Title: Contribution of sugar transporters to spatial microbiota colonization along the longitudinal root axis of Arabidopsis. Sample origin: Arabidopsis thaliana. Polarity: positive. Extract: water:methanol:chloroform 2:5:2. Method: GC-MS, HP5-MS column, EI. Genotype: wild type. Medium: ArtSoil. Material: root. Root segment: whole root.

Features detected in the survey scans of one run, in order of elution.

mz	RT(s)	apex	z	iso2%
295.098	690	8.6e3	1	-
341.012	690	7.7e3	-	-
324.981	690	3.7e3	-	-
266.996	690	3.4e3	1	-
208.029	690	2.9e3	-	-
355.063	690	6.2e3	1	23
281.046	690	3.6e3	1	-
342.011	690	2.8e3	-	-
219.118	691	5.6e3	1	-
117.068	691	3.0e3	-	-
217.071	694	1.7e4	-	-
292.128	694	1.1e4	1	16
220.090	694	4.9e3	-	-
117.035	694	3.2e3	-	-
205.102	694	2.8e3	-	-
129.068	698	3.3e3	-	-
198.054	698	1.1e4	1	-
156.049	698	5.8e3	-	-
288.102	698	4.9e3	1	-
170.060	698	4.2e3	-	-
304.097	698	4.0e3	1	-
186.056	698	2.8e3	-	-
89.040	698	3.3e3	-	-
383.172	700	2.9e3	1	-
130.065	700	7.1e3	-	-
114.071	700	4.9e3	-	-
104.059	700	4.5e3	-	-
159.067	700	3.3e3	-	-
158.062	700	3.2e3	-	-
144.078	700	2.7e3	-	-
84.043	700	1.6e4	1	-
105.067	700	1.2e4	1	-
250.121	700	1.1e4	1	6
132.078	700	9.1e3	-	-
146.093	700	7.1e3	-	-
117.058	700	3.5e3	-	-
65.037	700	2.9e3	-	-
91.052	701	1.3e4	1	-
103.053	701	6.3e3	-	-
299.066	701	3.7e3	1	-
100.054	701	2.9e3	-	-
118.062	701	2.7e3	-	-
369.107	702	6.2e3	1	-
184.036	702	1.0e4	-	-
134.040	702	9.1e3	-	-
272.119	702	7.7e3	-	-
78.023	703	7.2e3	-	-
117.035	705	6.0e3	-	-
156.065	705	3.0e3	-	-
127.022	707	3.7e3	-	-
130.030	708	2.3e4	-	-
130.061	708	1.1e4	-	-
233.108	708	5.0e3	-	-
72.037	708	4.3e3	-	-
141.080	708	4.0e3	-	-
132.030	708	2.9e3	-	-
74.044	709	1.9e4	-	-
149.050	709	1.7e4	-	-
131.071	709	1.4e4	-	-
306.143	709	1.3e4	1	16
128.050	709	1.1e4	-	-
100.055	709	8.2e3	-	-
117.054	709	8.1e3	-	-
234.106	709	7.3e3	1	10
129.040	709	6.6e3	-	-
205.103	709	6.3e3	-	-
215.098	709	5.5e3	-	-
144.054	709	5.2e3	-	-
202.068	709	4.8e3	-	-
261.111	709	4.3e3	-	-
157.077	709	4.1e3	-	-
70.026	709	3.9e3	-	-
276.126	709	3.9e3	-	-
114.070	709	3.5e3	-	-
142.067	709	3.4e3	-	-
86.041	709	2.7e3	-	-
245.082	709	2.7e3	-	-
130.032	709	2.4e4	-	-
244.077	709	8.9e3	-	-
143.061	709	8.8e3	-	-
61.010	709	7.9e3	-	-
118.064	709	6.1e3	-	-
132.079	709	5.8e3	-	-
186.077	709	5.6e3	-	-
133.012	709	5.1e3	-	-
69.042	709	4.8e3	-	-
100.019	709	4.4e3	-	-
133.046	709	4.2e3	-	-
243.091	709	3.7e3	-	-
87.053	709	3.7e3	-	-
191.087	709	3.3e3	-	-
158.078	709	3.2e3	-	-
145.062	709	2.9e3	-	-
134.045	709	6.6e3	1	-
217.102	709	1.2e4	-	-
218.107	709	4.4e3	-	-
299.065	710	3.5e3	1	18
210.996	712	1.0e4	-	-
283.052	712	3.4e3	-	-
156.080	714	7.8e3	-	-
184.037	715	2.9e3	-	-
342.142	715	1.2e4	1	15
239.050	715	9.0e3	1	-
369.069	715	2.7e3	1	-
244.112	717	4.1e3	-	-
217.103	718	9.4e3	-	-
292.127	718	2.8e3	-	-
101.067	723	1.1e4	-	-
103.016	723	2.9e3	-	-
158.064	723	2.0e4	-	-
174.091	723	1.8e4	-	-
221.081	723	8.6e3	1	-
132.030	723	7.8e3	-	-
72.037	723	6.7e3	-	-
245.120	723	6.5e3	-	-
274.123	723	6.0e3	1	-
276.105	723	3.6e3	-	-
189.074	723	2.9e3	-	-
89.039	723	2.9e3	-	-
98.041	723	2.9e3	-	-
175.091	723	2.8e3	-	-
363.165	723	2.4e4	1	16
74.046	723	2.2e4	-	-
100.055	723	2.1e4	-	-
218.104	723	2.0e4	1	12
140.050	723	1.8e4	1	-
204.094	723	1.7e4	1	10
258.093	723	1.5e4	1	10
131.034	723	1.4e4	-	-
133.013	723	1.2e4	-	-
133.045	723	1.2e4	-	-
130.072	723	1.0e4	-	-
214.068	723	7.2e3	-	-
320.146	723	7.1e3	-	-
134.041	723	6.9e3	-	-
186.056	723	6.3e3	-	-
61.010	723	5.9e3	-	-
114.070	723	5.4e3	-	-
202.103	723	4.6e3	-	-
113.064	723	4.6e3	-	-
112.056	723	4.3e3	-	-
150.046	723	4.1e3	-	-
159.070	723	3.6e3	-	-
203.098	723	3.0e3	-	-
115.076	723	3.0e3	-	-
217.103	724	8.6e3	-	-
146.077	724	5.3e3	-	-
201.083	724	2.8e3	-	-
267.081	726	9.3e3	1	-
223.092	726	7.6e3	1	-
193.064	726	3.7e3	1	12
93.067	729	1.4e4	-	-
87.025	729	4.8e3	-	-
83.071	729	2.0e4	-	-
80.048	729	2.0e4	-	-
108.078	729	1.8e4	-	-
67.052	729	1.4e4	-	-
69.068	729	1.4e4	-	-
170.096	729	1.4e4	1	5
218.099	729	1.3e4	1	11
185.119	729	1.1e4	-	-
97.087	729	1.1e4	1	-
134.093	729	1.0e4	1	-
122.094	729	9.5e3	-	-
91.052	729	7.9e3	1	-
62.016	729	7.2e3	-	-
109.086	729	5.1e3	-	-
119.082	729	4.3e3	-	-
68.055	729	3.8e3	-	-
153.070	729	3.6e3	-	-
84.074	729	3.3e3	-	-
94.064	729	1.6e4	-	-
136.109	729	9.9e3	-	-
81.063	729	8.9e3	-	-
95.081	729	7.9e3	-	-
192.116	729	7.0e3	-	-
63.006	729	4.3e3	-	-
103.054	729	3.7e3	-	-
121.097	729	3.1e3	-	-
217.102	733	5.6e3	-	-
86.040	733	4.9e3	-	-
333.130	733	4.1e3	1	-
197.106	734	9.0e3	1	-
89.039	734	4.3e3	-	-
204.095	734	3.4e3	-	-
286.171	734	3.0e3	1	-
221.080	735	4.4e3	-	-
355.062	735	3.6e3	-	-
281.046	735	3.0e3	1	-
226.122	735	4.7e3	1	-
117.034	736	1.1e4	-	-
257.188	736	4.7e3	1	-
129.036	736	3.6e3	-	-
210.997	737	3.8e3	1	-
214.194	739	4.2e3	1	-
591.167	740	5.0e3	1	49
341.011	741	4.2e3	-	-
326.110	741	4.2e3	-	-
384.948	742	1.7e4	1	30
398.997	742	8.2e3	1	-
